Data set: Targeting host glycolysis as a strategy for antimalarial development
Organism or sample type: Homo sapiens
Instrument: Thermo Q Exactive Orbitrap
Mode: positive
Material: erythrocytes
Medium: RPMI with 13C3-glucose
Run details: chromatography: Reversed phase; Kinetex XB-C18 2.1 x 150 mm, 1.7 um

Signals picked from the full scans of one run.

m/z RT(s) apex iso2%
195.138 124 6.1e4 -
122.060 124 2.2e5 -
217.957 124 1.7e5 -
258.887 124 1.1e5 -
131.113 124 7.7e4 -
103.051 124 5.1e4 -
322.107 125 2.3e5 -
118.968 125 1.5e5 -
246.977 125 1.3e5 -
117.935 125 1.3e5 -
121.967 125 8.6e4 -
149.117 125 8.5e4 -
183.081 125 6.8e4 -
111.532 125 5.3e4 -
229.975 126 9.2e4 -
120.981 126 8.2e4 -
169.159 126 7.5e4 -
114.957 126 6.8e4 -
119.090 126 6.2e4 -
152.032 127 1.1e5 -
133.105 127 8.4e4 -
274.972 127 7.2e4 -
231.975 127 6.9e4 -
377.263 127 6.4e4 -
116.002 127 6.4e4 -
144.957 127 6.3e4 -
88.005 127 5.6e4 -
155.974 128 1.1e5 -
83.022 128 5.5e4 -
122.020 129 1.1e5 -
191.082 129 7.5e4 -
116.090 129 6.5e4 -
154.061 129 6.3e4 -
287.162 129 6.8e4 -
223.169 129 6.1e4 -
120.056 129 5.8e4 -
142.098 129 5.3e4 -
209.190 130 6.0e4 -
117.070 131 6.3e4 -
175.112 131 6.1e4 -
327.008 131 5.4e4 -
171.113 132 7.6e4 -
392.287 132 7.1e4 -
169.159 132 6.3e4 -
181.086 132 6.2e4 -
144.081 132 6.1e4 -
143.118 132 5.8e4 -
146.118 132 5.6e4 -
185.984 133 6.2e4 -
182.093 133 5.3e4 -
146.982 133 7.4e4 -
183.175 133 6.4e4 -
100.113 133 5.9e4 -
191.180 133 5.8e4 -
79.006 133 5.6e4 -
257.248 133 5.4e4 -
154.061 134 5.9e4 -
186.076 134 5.2e4 -
131.123 135 7.8e4 -
87.005 135 6.9e4 -
156.077 135 6.5e4 -
158.986 135 6.2e4 -
110.105 135 6.2e4 -
97.077 136 5.6e4 -
118.006 137 6.0e4 -
79.016 137 2.6e5 -
233.113 137 1.3e5 -
223.988 137 7.6e4 -
126.066 137 6.2e4 -
193.144 137 5.3e4 -
225.912 137 5.3e4 -
114.967 137 5.3e4 -
119.090 138 5.5e4 -
159.065 138 5.4e4 -
87.526 138 5.2e4 -
142.991 139 6.9e4 -
171.113 139 6.7e4 -
101.097 140 6.4e4 -
223.169 140 6.3e4 -
112.956 140 5.7e4 -
79.055 140 5.5e4 -
108.959 140 5.4e4 -
236.209 140 5.2e4 -
88.005 141 7.6e4 -
108.081 141 6.4e4 -
172.097 141 5.2e4 -
178.058 142 5.4e4 -
115.059 142 7.0e4 -
158.118 142 5.5e4 -
175.112 142 5.3e4 -
104.108 142 4.8e4 -
161.012 144 7.6e4 -
159.084 144 6.2e4 -
179.972 144 7.6e4 -
119.090 144 5.5e4 -
613.159 146 2.2e5 -
163.050 146 6.8e4 -
392.287 146 6.7e4 -
150.055 146 5.5e4 -
101.509 146 7.1e4 -
116.967 147 2.0e5 -
326.057 147 1.0e5 -
81.020 147 7.2e4 -
225.912 147 6.0e4 -
162.998 147 5.5e4 -
153.956 148 2.1e5 -
126.956 148 1.5e5 -
79.520 148 8.3e4 -
150.014 148 7.9e4 -
118.006 148 7.0e4 -
193.144 148 6.8e4 -
114.957 148 6.2e4 -
217.003 148 5.9e4 -
141.055 148 5.3e4 -
129.952 148 5.3e4 -
114.965 148 4.8e4 -
82.538 148 8.1e4 -
158.003 148 7.9e4 -
191.082 148 6.2e4 -
181.097 148 5.4e4 -
111.985 149 6.6e4 -
175.112 149 5.7e4 -
236.939 150 1.1e5 -
201.123 150 6.3e4 -
100.113 150 6.2e4 -
236.975 150 6.1e4 -
221.973 150 6.0e4 -
161.060 151 6.3e4 -
122.547 152 8.4e4 -
129.054 152 8.2e4 -
139.018 152 8.1e4 -
91.058 152 6.1e4 -
142.991 152 6.0e4 -
156.966 152 2.6e5 -
156.991 152 1.5e5 -
126.066 152 7.2e4 -
145.035 152 6.5e4 -
79.041 152 6.2e4 -
95.061 152 6.1e4 -
168.066 152 5.8e4 -
156.077 152 5.6e4 -
243.922 152 5.1e4 -
129.954 152 4.7e4 -
116.002 154 8.2e4 -
79.002 155 6.7e4 -
183.113 156 7.0e4 -
143.118 156 6.2e4 -
100.015 156 1.9e5 -
91.028 156 1.3e5 -
100.080 156 5.6e4 -
135.970 157 5.8e4 -
116.079 157 5.4e4 -
162.998 158 6.3e4 -
183.078 158 6.2e4 -
157.061 158 5.8e4 -
133.975 158 1.3e5 -
227.983 159 8.0e4 -
317.115 160 9.3e4 -
302.144 160 6.2e4 -
180.066 160 5.7e4 -
145.035 160 5.5e4 -
191.082 160 5.4e4 -
519.138 160 5.1e4 -
186.076 161 8.6e4 -
195.994 161 7.8e4 -
163.115 161 7.3e4 -
219.174 161 6.9e4 -
163.148 161 6.6e4 -
167.056 161 5.9e4 -
245.629 161 1.1e5 -
204.967 161 9.8e4 -
257.247 161 6.8e4 -
115.059 162 6.7e4 -
158.118 162 5.9e4 -
236.957 163 2.3e5 -
131.123 163 8.6e4 -
233.922 163 8.1e4 -
266.233 163 7.8e4 -
355.855 163 6.8e4 -
205.927 163 6.5e4 -
185.984 163 6.5e4 -
173.117 163 6.2e4 -
122.097 163 5.6e4 -
218.984 163 2.3e5 -
252.944 163 1.0e5 -
100.073 163 7.2e4 -
86.033 163 6.3e4 -
204.087 163 6.2e4 -
136.953 163 6.1e4 -
95.061 163 5.9e4 -
290.899 164 1.0e5 -
238.952 164 9.9e4 -
228.943 164 7.9e4 -
157.086 164 6.3e4 -
211.941 165 1.6e5 -
215.936 165 1.1e5 -
245.079 165 9.3e4 -
267.883 165 7.4e4 -
293.907 165 7.1e4 -
209.190 165 6.4e4 -
